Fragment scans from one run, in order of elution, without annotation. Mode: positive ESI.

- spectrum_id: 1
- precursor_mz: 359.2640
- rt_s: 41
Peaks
110.0684;5
114.0922;8
129.1019;26
138.1298;5
143.1151;4
145.1318;3
148.0601;5
151.0597;3
156.1375;93
157.1408;10
159.0909;4
166.0905;3
173.1640;100
174.1666;9
175.1190;3
183.1483;10
185.1676;6
187.1472;3
196.0604;3
212.1032;3
234.0958;4
359.2684;4
//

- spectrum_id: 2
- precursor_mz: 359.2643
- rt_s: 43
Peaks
102.0926;5
110.0229;4
114.0901;10
116.0681;4
129.1013;29
130.0873;5
134.0954;4
136.0819;4
156.1377;75
157.1410;16
166.0845;4
173.1643;100
174.1675;12
183.1477;13
184.0719;4
185.1633;7
197.1646;5
201.1193;4
209.1289;4
212.0891;5
295.1642;4
299.1778;4
//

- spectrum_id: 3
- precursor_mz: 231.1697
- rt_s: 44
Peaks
103.0536;32
110.0682;27
115.0549;19
117.0531;22
117.0778;20
130.0647;33
132.0775;19
146.0901;18
156.0884;17
159.0870;17
170.0580;25
172.0848;25
183.1131;17
184.0750;19
185.0829;20
186.0833;29
187.0866;29
200.0717;20
212.0803;18
215.0915;100
216.0325;24
228.2221;17
//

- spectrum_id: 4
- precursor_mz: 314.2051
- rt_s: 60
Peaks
110.0701;100
111.0746;20
124.0383;16
128.1086;18
129.1013;17
130.0692;29
130.0856;13
132.0823;17
133.0952;15
136.0744;41
138.0938;16
156.0765;29
162.0836;17
166.0979;19
166.1261;19
168.1089;17
215.1348;16
248.1214;14
249.0923;14
268.2029;30
269.2138;18
314.2055;36
//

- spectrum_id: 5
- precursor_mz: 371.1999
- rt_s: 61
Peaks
110.0662;24
116.0701;25
120.0752;22
129.1041;25
130.0870;26
148.0844;20
155.0798;24
170.1572;25
178.9462;21
181.1008;25
182.0856;26
187.1790;100
188.1812;20
196.0959;48
202.0920;23
211.0767;25
211.1213;25
265.1091;24
270.0742;26
275.0854;24
307.1260;20
352.1505;22
//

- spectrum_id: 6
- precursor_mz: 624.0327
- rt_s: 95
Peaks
331.9514;3
351.9625;3
393.9709;5
413.9785;4
415.9730;2
455.9855;5
457.9785;2
475.9918;3
477.9868;7
540.0037;17
541.0087;3
558.0145;4
622.0287;100
624.0304;3
//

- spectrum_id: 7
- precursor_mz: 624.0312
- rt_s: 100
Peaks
331.9525;4
351.9603;2
393.9700;5
413.9749;4
415.9718;3
455.9876;2
475.9884;4
477.9885;5
478.9888;2
540.0055;12
541.0126;2
558.0170;6
622.0294;100
624.0338;5
//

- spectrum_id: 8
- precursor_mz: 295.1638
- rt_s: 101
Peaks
62.9896;9
91.0529;10
103.0533;10
107.0471;10
110.0695;22
119.0504;21
120.0821;17
129.1025;13
136.0738;100
137.0746;18
140.9961;12
141.1039;13
166.9495;10
177.1010;12
191.1174;9
205.0872;16
207.1069;9
217.1265;9
219.1510;15
232.0995;10
237.1605;27
279.1026;9
//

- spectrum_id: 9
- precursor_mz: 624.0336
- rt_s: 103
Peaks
331.9538;2
351.9515;2
393.9698;4
413.9800;3
455.9873;5
475.9920;4
477.9850;6
540.0045;19
541.0162;2
558.0157;4
622.0289;100
624.0296;3
//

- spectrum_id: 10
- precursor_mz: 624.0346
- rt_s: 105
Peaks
331.9508;2
393.9697;5
413.9780;2
455.9893;3
475.9940;6
477.9877;5
540.0052;15
541.0034;2
558.0136;6
622.0296;100
624.0382;2
//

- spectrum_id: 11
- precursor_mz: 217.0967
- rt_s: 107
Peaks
61.0812;9
109.9978;11
115.0517;14
117.0693;12
121.0772;11
130.0670;12
136.9988;10
139.0478;9
143.0716;13
144.0800;100
145.0840;23
146.0901;9
154.0708;10
155.0602;11
156.0653;9
158.9296;10
163.9122;9
168.9175;9
173.0998;13
176.9367;12
179.1591;10
193.0680;9
//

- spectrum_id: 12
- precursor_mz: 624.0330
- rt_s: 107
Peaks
269.9342;2
289.9445;3
351.9584;3
393.9676;5
413.9758;3
415.9717;3
455.9873;4
475.9905;4
477.9875;7
540.0042;19
558.0159;7
622.0292;100
622.1340;2
624.0346;3
//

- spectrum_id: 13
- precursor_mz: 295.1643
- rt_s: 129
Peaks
91.0525;15
103.0582;14
107.0461;12
110.0718;10
112.0876;13
118.0663;12
119.0484;31
123.0397;14
130.0843;9
136.0744;100
137.0806;17
140.0034;12
146.0796;10
147.0408;14
162.0546;19
164.1453;12
175.1183;13
189.1387;12
201.0537;10
204.1149;11
217.1319;16
236.0374;15
//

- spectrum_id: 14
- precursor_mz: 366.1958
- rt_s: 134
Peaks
110.0723;19
118.0885;14
120.0803;100
128.1100;13
132.0811;23
144.0709;13
156.0758;19
161.1350;13
162.0531;20
166.0857;23
169.1044;14
176.0767;13
187.1451;22
197.1244;14
203.0867;21
206.9332;15
208.0642;12
219.1457;12
234.0302;14
245.1241;18
304.1483;14
321.0975;14
//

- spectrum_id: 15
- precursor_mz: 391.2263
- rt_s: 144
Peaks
120.0792;27
129.1021;100
130.0829;30
147.1103;27
157.0985;28
167.0797;26
167.1171;18
169.0932;18
173.1267;21
185.0882;20
185.1625;55
186.1219;22
207.1122;27
209.0912;23
216.0973;35
283.1359;20
284.1266;29
309.1546;24
327.1680;19
343.1874;22
354.1805;25
360.2220;19
//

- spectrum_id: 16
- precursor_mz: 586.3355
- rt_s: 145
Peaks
129.1034;38
130.0838;36
147.1115;31
157.0978;23
185.1656;100
187.1090;47
196.0567;27
213.1572;79
244.1269;26
277.1253;33
285.1175;27
315.1621;30
336.1584;24
348.1925;25
350.2243;32
374.1288;35
389.1639;26
437.2338;33
461.2761;27
480.2561;38
480.7603;25
485.7653;30
//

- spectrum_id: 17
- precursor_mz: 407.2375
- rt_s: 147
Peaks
110.0678;21
120.0803;22
129.0994;20
130.0893;14
136.0785;19
140.1073;15
152.0679;15
164.1075;68
166.0928;14
168.1069;31
196.1322;27
210.1132;25
212.1283;61
213.1317;21
214.1399;21
230.1377;92
258.1372;19
277.1862;33
323.1952;100
324.1984;18
371.2180;28
389.2344;22
//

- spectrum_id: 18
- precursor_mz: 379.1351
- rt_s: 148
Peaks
110.0697;12
120.0797;13
124.0414;9
136.0784;13
203.0818;14
204.0881;18
216.0868;100
217.0892;15
218.1024;22
230.1024;14
240.0860;19
242.1035;20
244.0818;12
246.0979;19
260.1075;10
286.0917;49
287.0933;17
315.1188;9
323.1552;9
335.1609;10
337.1906;10
379.1396;12
//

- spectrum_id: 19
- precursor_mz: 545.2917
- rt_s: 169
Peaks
115.0495;42
132.0988;50
141.0642;24
157.0969;87
159.0769;25
183.1102;23
187.0708;57
201.0857;29
201.1159;24
203.1371;45
213.0868;25
214.1184;100
215.1255;38
244.0905;76
258.1062;44
260.1113;25
315.1332;44
315.1627;64
343.1653;38
369.1721;25
414.2003;30
545.2842;28
//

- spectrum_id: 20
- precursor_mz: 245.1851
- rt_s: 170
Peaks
91.0557;72
103.0532;55
109.0825;50
110.0703;67
111.1014;52
112.0315;51
124.0910;64
146.0988;64
147.0919;100
156.0678;72
157.0735;63
159.0324;93
165.0733;62
168.0824;64
169.1231;52
183.1234;85
187.0978;84
188.1088;50
209.1014;65
214.1434;72
228.0930;58
229.1377;56
//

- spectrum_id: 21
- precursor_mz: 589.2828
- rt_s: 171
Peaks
130.0633;40
132.0789;46
145.0579;29
159.0904;100
164.0530;35
170.0554;60
175.1197;28
186.0826;26
201.1073;33
202.0803;27
203.0998;27
211.1116;26
227.1160;30
229.0952;33
257.0876;45
263.1485;32
301.1414;28
312.1255;38
314.1277;25
358.1446;29
411.1350;27
580.7765;32
//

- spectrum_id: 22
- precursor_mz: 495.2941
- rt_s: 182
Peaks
100.0760;7
110.0680;3
112.1105;8
129.1008;5
129.1376;6
155.1162;9
175.1169;3
225.0908;15
229.2030;4
253.0888;8
324.1597;4
350.1764;7
421.2088;12
422.2137;5
423.2258;3
438.2379;3
452.2511;13
466.2704;30
467.2706;10
478.2662;12
479.2704;6
495.2952;100
//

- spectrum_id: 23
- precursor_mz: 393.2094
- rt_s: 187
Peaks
120.0819;5
136.0753;14
138.0892;4
163.0549;4
178.0874;6
185.1647;5
204.0871;7
216.0875;62
217.0899;16
230.1035;10
240.0873;31
241.0936;5
246.0987;6
249.1598;6
267.1111;4
268.0801;6
272.1116;8
279.1283;5
283.0933;4
295.1606;4
300.1080;33
393.2086;100
//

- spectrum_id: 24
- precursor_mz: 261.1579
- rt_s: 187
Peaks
79.1016;11
103.0592;11
109.0679;14
112.0415;14
120.0795;23
128.0659;16
142.0618;15
143.0718;22
144.0419;21
144.0843;17
149.0908;14
154.1251;11
158.0785;11
159.0911;13
160.0753;100
161.0776;12
170.0564;17
180.0878;15
185.0682;17
187.0537;16
198.0733;13
202.0819;27
//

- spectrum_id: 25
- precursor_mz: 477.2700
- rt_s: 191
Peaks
116.0701;39
119.0475;4
120.0819;3
129.0999;4
136.0754;100
137.0800;9
152.1082;3
171.1481;70
172.1499;9
187.1089;3
190.1245;3
199.1434;41
200.1466;7
235.1444;3
239.1069;3
246.1489;3
262.1081;4
263.1380;4
279.1318;49
280.1363;12
321.1761;4
362.2062;3
//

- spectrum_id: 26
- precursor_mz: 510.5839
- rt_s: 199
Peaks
102.0539;19
110.0706;100
120.0823;20
129.1007;25
136.0760;79
158.0905;19
175.1177;42
181.1088;20
182.0811;25
187.0699;19
197.1230;21
209.0988;33
220.1080;21
223.1512;20
239.1002;19
248.1091;21
250.1288;18
268.1588;24
287.1339;24
304.1586;23
365.1961;27
488.2829;35
//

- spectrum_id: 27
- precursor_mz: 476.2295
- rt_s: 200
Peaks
110.0691;5
120.0817;5
129.1030;4
132.0854;4
136.0731;3
137.0679;3
159.0938;4
173.1309;4
174.0034;3
177.0532;13
178.0605;3
187.1070;3
187.1412;3
197.1272;3
211.1074;3
221.0805;100
222.0826;15
283.1677;3
287.1310;3
417.1522;6
441.2090;3
476.2253;3
//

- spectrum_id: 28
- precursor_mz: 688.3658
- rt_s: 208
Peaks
120.0797;32
147.0779;21
185.1765;21
197.1323;31
213.1183;29
231.1045;23
234.1280;23
245.1127;23
246.1556;25
294.1819;23
328.1952;21
331.1609;21
343.1918;41
345.1537;24
355.1167;22
398.1746;23
407.0961;22
428.2005;37
428.2234;47
440.2493;100
441.2499;37
538.1874;21
//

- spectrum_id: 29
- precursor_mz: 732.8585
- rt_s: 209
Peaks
114.0902;18
130.0641;18
132.0818;19
159.0935;76
159.1089;92
175.1198;45
183.1160;27
187.1073;93
188.1035;14
228.1107;18
243.1102;24
246.1525;15
260.1386;100
270.1428;23
272.1558;14
288.1527;45
347.2071;45
348.2024;16
446.2465;27
503.2911;36
504.2957;15
688.3839;27
//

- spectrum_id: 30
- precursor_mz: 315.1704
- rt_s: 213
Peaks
120.0773;31
123.0458;21
129.1013;23
146.0610;37
152.0741;23
157.1336;100
158.0951;22
158.1313;28
159.0880;21
168.0750;21
174.0927;23
175.1250;24
177.0531;27
180.0865;22
185.1297;24
186.0922;35
188.1097;26
197.0706;21
225.0918;27
246.1912;21
269.1218;37
313.1560;54
//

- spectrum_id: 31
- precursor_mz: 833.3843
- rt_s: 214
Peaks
126.0549;97
127.0586;10
136.0733;11
138.0553;13
166.0834;15
168.0645;22
183.1131;11
186.0761;30
200.1381;68
203.1026;10
204.0858;100
205.0923;11
228.1344;27
229.1572;13
287.0119;11
358.1536;10
358.1816;13
368.1636;10
375.1980;25
553.2461;12
672.3333;15
833.3859;10
//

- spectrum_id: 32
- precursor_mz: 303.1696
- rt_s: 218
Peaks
96.0803;4
106.0658;4
107.0483;9
110.0913;6
120.0803;13
121.0874;4
122.0907;3
124.0759;16
125.0820;4
134.0976;3
136.1106;7
138.0910;13
139.0925;3
150.0924;4
162.0903;8
165.0750;2
173.0748;2
179.0922;3
180.1017;100
181.1038;12
182.1060;4
288.1149;2
//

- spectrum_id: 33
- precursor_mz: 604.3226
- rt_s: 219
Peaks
136.0762;16
150.0912;53
162.0908;21
180.1006;47
205.1311;14
206.1166;85
207.1195;18
275.1757;44
277.1915;21
354.2137;15
366.2162;27
384.2276;15
402.2361;20
442.2734;15
520.2811;100
521.2864;21
533.2809;14
550.2928;53
551.2935;25
568.3008;16
586.3142;18
604.3257;51
//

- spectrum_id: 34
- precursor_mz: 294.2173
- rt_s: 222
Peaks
101.0709;14
107.0537;16
110.0663;14
129.0719;11
135.0340;14
136.0781;11
159.0593;11
166.0946;13
180.1010;11
183.1073;12
193.0845;13
201.1245;13
202.0783;12
202.1051;11
206.1187;58
250.1415;12
252.1021;16
264.1008;21
265.1098;100
266.1149;37
267.1255;56
268.1238;16
//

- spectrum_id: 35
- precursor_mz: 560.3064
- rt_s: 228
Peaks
120.0805;7
129.1024;3
155.0816;2
167.1169;3
171.1120;2
176.1065;8
195.1143;4
215.1385;65
216.1409;9
221.1284;4
231.1091;4
249.1213;2
312.1913;100
313.1943;17
314.1938;2
//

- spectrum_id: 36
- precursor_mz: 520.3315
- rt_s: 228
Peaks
110.0708;47
129.1002;22
133.0855;100
136.0767;59
156.0749;24
164.0675;22
177.1120;56
187.1147;20
193.0987;36
213.0873;24
221.0981;21
229.1234;21
244.1132;19
251.1029;27
265.1160;25
271.1668;21
273.1204;20
309.0742;25
379.1211;23
400.2285;25
440.2076;23
463.1534;22
//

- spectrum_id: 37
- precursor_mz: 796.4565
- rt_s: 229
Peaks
157.0972;28
185.0888;21
209.0923;24
229.1561;48
284.1595;21
285.1562;21
312.1833;15
313.1907;17
339.1999;47
340.1896;23
341.1802;87
342.1862;16
353.2130;22
357.2158;23
358.2095;16
412.2542;46
440.2468;58
457.2757;40
550.2941;20
568.3027;100
569.3132;29
796.4600;96
//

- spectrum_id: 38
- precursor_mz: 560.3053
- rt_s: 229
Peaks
120.0802;13
124.0731;4
136.0762;5
138.0893;4
167.1177;7
176.1050;6
181.0989;5
186.0929;6
195.1123;9
199.1078;5
201.1198;7
215.1382;97
216.1411;10
221.1275;7
226.1218;4
229.1567;8
231.1118;6
256.1423;4
312.1907;100
313.1938;21
314.1986;4
403.0960;9
//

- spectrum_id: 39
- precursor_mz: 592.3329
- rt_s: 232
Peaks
120.0787;18
124.0722;21
129.1026;21
136.0742;37
157.0978;30
159.0905;19
167.0842;12
175.1163;18
185.0924;39
192.0749;12
199.1795;18
213.1194;17
213.1598;12
227.1748;34
231.1159;16
234.1301;13
279.1323;100
280.1387;26
327.1572;16
366.1649;34
394.2092;13
412.2297;12
//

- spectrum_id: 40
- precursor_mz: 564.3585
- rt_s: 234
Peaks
120.0803;21
129.0976;11
131.0717;6
132.0970;6
133.0860;100
134.0887;15
136.0747;11
159.0889;8
175.0933;15
177.1115;61
178.1133;7
180.1030;7
189.1221;8
213.1592;6
219.1512;23
221.1362;23
222.1416;8
229.1211;9
247.1439;11
547.3267;25
548.3290;6
564.3587;13
//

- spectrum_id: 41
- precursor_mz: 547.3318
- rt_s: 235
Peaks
110.0697;11
120.0784;23
129.0990;14
133.0853;100
136.0736;14
147.1144;11
170.0629;13
175.1207;12
177.1098;57
178.1171;17
180.1013;12
187.0893;12
211.1069;12
215.1398;20
221.1381;17
235.1212;16
265.1546;12
268.1389;11
285.1254;11
295.1368;12
379.1671;11
545.2195;15
//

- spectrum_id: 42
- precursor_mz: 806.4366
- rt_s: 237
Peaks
120.0809;40
136.0757;31
186.0828;44
219.1303;30
228.1273;33
230.0755;36
233.1605;50
239.1358;30
257.1224;100
261.1526;35
301.1553;44
328.1606;62
376.1967;34
401.2045;30
404.1978;62
405.1935;34
418.2275;54
489.2751;61
517.2802;32
689.3738;30
804.4481;33
806.4354;64
//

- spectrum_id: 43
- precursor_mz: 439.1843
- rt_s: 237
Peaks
110.0703;7
120.0800;10
147.0421;11
201.0543;100
202.0566;18
204.1015;8
229.1540;14
255.1320;7
256.0594;59
257.0625;8
265.0810;9
291.0653;17
294.2159;12
296.1042;8
297.1062;8
298.1078;21
309.1128;8
323.0896;59
324.0950;17
422.1577;25
423.1622;12
439.1833;27
//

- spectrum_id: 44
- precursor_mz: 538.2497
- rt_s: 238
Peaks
120.0800;44
121.0840;8
129.0988;11
132.0993;8
136.0738;12
144.0809;15
159.0929;12
162.0903;16
173.0570;7
183.1140;8
189.0931;8
201.1194;8
207.1121;100
208.1136;12
213.1185;11
233.1610;7
235.1069;23
240.1307;13
247.1298;8
251.0914;20
407.1541;9
536.2424;7
//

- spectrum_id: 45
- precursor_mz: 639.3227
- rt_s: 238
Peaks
116.0710;38
183.1464;33
187.1041;38
213.1224;48
215.1378;43
218.1029;38
236.1112;38
263.1392;90
264.1380;33
265.1551;43
279.1312;38
293.1476;49
295.1638;100
297.1456;42
313.1785;50
314.1786;44
323.1609;74
325.1858;35
331.1836;33
341.1688;63
343.1917;35
470.2281;49
//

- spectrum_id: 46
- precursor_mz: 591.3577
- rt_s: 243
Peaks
116.0700;28
120.0776;14
127.0383;14
132.0812;12
133.0847;72
136.0760;28
177.1107;31
185.1646;31
186.1649;17
189.0793;12
199.1082;12
200.0713;11
213.1590;100
214.1617;28
235.1433;19
251.1546;10
263.1377;10
279.1345;28
312.2276;27
331.2088;11
350.1257;11
351.1443;11
//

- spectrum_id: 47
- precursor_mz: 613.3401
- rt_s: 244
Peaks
104.0523;1
120.0791;2
129.1041;1
130.0643;1
136.0758;1
147.1073;1
150.0863;1
172.1050;1
173.1278;2
180.1049;2
185.0950;2
195.1480;1
196.1211;1
201.1166;1
206.1031;1
218.1162;1
229.1496;2
230.1469;1
331.1850;1
427.1604;1
611.3008;2
613.3400;100
//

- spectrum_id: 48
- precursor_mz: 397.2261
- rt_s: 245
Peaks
110.0677;24
120.0824;51
129.1017;57
130.1054;16
152.1455;16
156.0800;18
173.1296;100
174.1302;24
180.1017;15
201.1244;25
209.0928;31
226.1186;52
227.1012;16
233.1638;19
236.1390;19
237.1504;17
244.0943;16
244.1274;26
251.1275;14
275.1390;15
304.1584;15
391.1991;27
//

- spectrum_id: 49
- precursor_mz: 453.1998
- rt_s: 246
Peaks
116.0723;12
120.0821;18
129.1012;15
130.0875;15
136.0748;14
156.0784;13
161.0926;15
180.1011;31
182.0792;12
207.1094;20
215.1374;12
235.1075;14
245.1269;13
260.1964;15
263.1063;20
263.1371;12
267.1645;12
350.1310;22
362.1690;14
436.2019;13
451.2558;11
453.2010;100
//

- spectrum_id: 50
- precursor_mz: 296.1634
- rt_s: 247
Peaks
120.0818;4
123.0460;6
143.0744;11
151.0884;5
165.1233;4
175.0824;5
180.1031;5
192.0934;5
204.1053;5
205.1071;5
206.0910;6
248.1161;4
251.1011;5
252.1023;100
253.1036;14
254.1069;7
266.1152;14
267.1238;89
268.1300;23
269.1450;6
277.1347;4
296.1635;49
//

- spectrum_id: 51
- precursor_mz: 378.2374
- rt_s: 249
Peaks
103.0531;7
104.0519;5
110.0707;5
120.0802;100
121.0840;11
124.0727;5
136.0821;5
151.1212;5
165.0950;4
172.1133;9
183.0672;4
192.1028;5
205.0976;5
209.0926;5
212.0962;6
217.1365;11
219.1439;10
233.1612;5
257.1201;5
271.0935;6
279.1685;14
376.2068;5
//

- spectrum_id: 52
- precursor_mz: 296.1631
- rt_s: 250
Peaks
95.0592;15
120.0801;13
123.0442;14
130.0651;13
138.0918;15
148.0751;14
159.0724;12
166.0849;12
178.0869;16
180.0968;15
188.0438;12
190.0786;12
196.0842;13
224.1133;15
234.0893;13
240.1081;14
252.1028;100
253.1053;18
267.1262;67
268.1285;33
294.2059;14
296.1658;48
//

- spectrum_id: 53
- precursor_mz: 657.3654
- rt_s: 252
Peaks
102.0516;5
126.0537;4
129.1015;5
136.0748;11
148.0730;4
169.1034;4
179.0233;5
180.1001;10
183.1426;5
201.1172;6
216.0863;4
234.1186;4
244.1308;4
299.1765;4
329.1581;4
340.1178;4
359.1684;5
375.0855;5
380.1004;5
597.3134;4
655.3295;4
657.3640;100
//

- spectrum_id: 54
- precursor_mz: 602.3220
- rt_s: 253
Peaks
120.0785;60
124.0750;41
130.0694;38
130.0849;78
136.0770;45
159.0914;100
181.0590;37
182.0825;41
199.0703;55
201.1239;72
215.1379;55
216.0966;65
218.1486;65
226.0803;67
244.0924;68
256.1264;37
269.1412;41
319.1934;37
338.1052;41
420.2430;48
429.2199;42
533.3284;94
//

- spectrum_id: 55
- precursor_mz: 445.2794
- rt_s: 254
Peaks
126.0901;16
149.1095;7
163.1210;10
166.0865;18
180.1015;55
181.1036;7
185.1630;8
194.1059;9
195.1120;26
207.1119;16
208.1206;10
221.1288;50
222.1290;12
249.1601;11
262.1672;12
276.2043;25
277.2102;8
303.1923;7
320.1957;24
321.2036;100
322.2070;17
445.2802;57
//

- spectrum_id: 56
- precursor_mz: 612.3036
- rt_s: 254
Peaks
110.0706;53
120.0815;27
129.1024;22
136.0750;17
138.0702;11
147.1117;14
154.0963;10
159.0868;11
166.0614;33
192.0998;13
198.0893;11
207.1256;18
235.1181;41
237.1228;100
238.1240;24
239.1276;11
245.1042;11
257.1346;13
265.1197;29
266.1189;15
287.1315;11
382.1847;12
//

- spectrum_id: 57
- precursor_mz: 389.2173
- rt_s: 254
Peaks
118.0646;6
120.0839;3
132.0810;5
141.0992;3
144.0822;3
146.0601;27
147.0607;5
157.1328;29
159.0914;19
180.1028;5
185.1293;4
188.0699;100
189.0726;13
191.0745;3
193.0977;3
202.1466;3
205.0976;16
216.1606;6
226.1477;3
318.1753;3
359.1417;3
370.2087;3
//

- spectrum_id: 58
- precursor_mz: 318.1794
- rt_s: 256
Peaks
110.0702;25
127.0855;22
131.0831;23
138.0895;25
141.0986;41
144.0792;47
146.0598;71
147.0389;21
149.1121;26
151.0658;21
159.0897;32
178.0872;24
180.1084;30
186.1220;41
188.0696;100
189.0729;22
213.1528;25
214.1052;27
215.1328;21
249.1232;27
252.1311;24
266.1495;22
//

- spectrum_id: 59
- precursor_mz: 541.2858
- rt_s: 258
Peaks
110.0713;30
119.0495;30
120.0802;61
129.1023;100
138.0612;35
141.0983;62
169.0949;58
171.1100;31
178.1349;31
180.1007;62
181.1031;30
223.1564;54
228.1262;26
229.1527;37
251.1495;44
286.1732;31
294.1083;37
303.1758;43
343.1767;28
384.2313;26
403.2104;35
417.2076;31
//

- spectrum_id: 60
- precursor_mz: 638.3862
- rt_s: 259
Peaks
102.0524;10
110.0686;10
173.1287;11
180.1052;11
183.1500;17
186.1230;27
211.1439;21
214.1163;14
215.1384;100
216.1418;14
225.1179;10
228.1024;11
229.1546;22
244.0920;12
255.1187;9
297.1557;11
311.1705;18
345.1797;12
347.2135;10
350.1707;11
399.1045;10
425.2735;23
//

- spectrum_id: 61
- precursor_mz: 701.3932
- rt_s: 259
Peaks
116.0711;11
129.1024;15
136.0757;14
157.1011;13
166.0883;12
180.1012;10
201.1257;12
217.0725;18
227.0988;11
229.1586;22
233.1619;11
238.0853;13
266.1211;11
274.1043;11
286.1421;12
290.1675;11
322.1386;17
325.1038;11
339.1748;11
472.2452;12
504.2156;11
701.3932;100
//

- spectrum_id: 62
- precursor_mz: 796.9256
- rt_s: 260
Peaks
101.0709;16
183.1074;11
184.1178;12
185.1646;14
228.1352;16
242.1425;11
285.1284;11
311.1685;13
329.1933;60
339.1649;100
340.1646;36
342.2036;21
424.2531;19
452.2470;63
453.2390;15
453.2675;19
457.2470;16
458.2440;18
459.2191;12
529.2481;11
551.3189;17
552.3229;21
//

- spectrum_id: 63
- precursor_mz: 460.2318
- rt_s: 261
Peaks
137.0590;11
145.0277;4
177.0535;8
221.0804;100
222.0832;13
381.1323;3
401.1581;4
//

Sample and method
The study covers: Homo sapiens, Rattus norvegicus
Mass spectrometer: maXis
Preparation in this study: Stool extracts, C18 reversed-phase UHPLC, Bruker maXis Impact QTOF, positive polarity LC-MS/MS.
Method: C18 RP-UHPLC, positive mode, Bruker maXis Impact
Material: stool
Study: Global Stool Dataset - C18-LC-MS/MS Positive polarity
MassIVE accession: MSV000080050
